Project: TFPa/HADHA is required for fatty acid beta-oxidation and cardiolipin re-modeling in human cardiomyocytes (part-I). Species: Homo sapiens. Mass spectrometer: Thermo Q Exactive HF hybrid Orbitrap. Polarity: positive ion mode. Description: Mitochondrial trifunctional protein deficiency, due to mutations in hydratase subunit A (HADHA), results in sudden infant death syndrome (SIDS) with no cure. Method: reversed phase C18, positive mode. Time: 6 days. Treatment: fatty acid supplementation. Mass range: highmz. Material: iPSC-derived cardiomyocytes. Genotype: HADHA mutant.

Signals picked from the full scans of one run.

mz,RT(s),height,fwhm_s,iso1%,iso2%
1520.4613,539,2.6e5,5,50,-
1554.9044,539,9.8e4,4,105,-
1555.4049,539,8.0e4,6,129,-
1570.9091,539,7.6e4,4,-,-
1591.8932,539,6.5e4,5,-,-
1563.1006,539,6.4e4,2,90,-
1567.4097,539,5.6e4,2,122,-
1578.4055,539,5.1e4,3,173,-
1586.3907,539,5.1e4,3,206,-
1682.8515,539,4.7e4,5,-,-
1644.8569,539,4.4e4,4,-,-
1611.8511,539,3.9e4,2,-,-
1514.9373,540,2.1e5,5,-,-
1658.8618,540,1.6e5,8,-,-
1515.4357,540,1.6e5,5,-,-
1619.4606,540,1.5e5,3,-,-
1572.4247,540,1.0e5,5,-,-
1615.8741,540,9.6e4,6,107,-
1593.8779,540,8.8e4,8,-,-
1636.8615,540,8.2e4,7,82,-
1633.4659,540,7.4e4,4,107,-
1523.4176,540,7.2e4,5,-,-
1585.9115,540,7.2e4,5,-,-
1662.5154,540,7.1e4,3,72,64
1691.7978,540,6.8e4,10,-,-
1538.9311,540,6.6e4,3,144,-
1548.4163,540,6.0e4,1,-,-
1497.4568,540,6.0e4,3,-,-
1609.9255,540,5.9e4,4,-,-
1537.4198,540,5.9e4,5,59,-
1664.8425,540,5.9e4,2,-,-
1647.3502,540,5.9e4,5,-,-
1617.4546,540,5.4e4,2,-,-
1652.8375,540,5.3e4,2,-,-
1661.5144,540,5.2e4,3,200,-
1627.9095,540,5.2e4,3,-,-
1535.4126,540,5.2e4,4,276,-
1557.4052,540,4.9e4,5,270,-
1704.3110,540,4.7e4,5,64,-
1613.3768,540,4.5e4,8,120,74
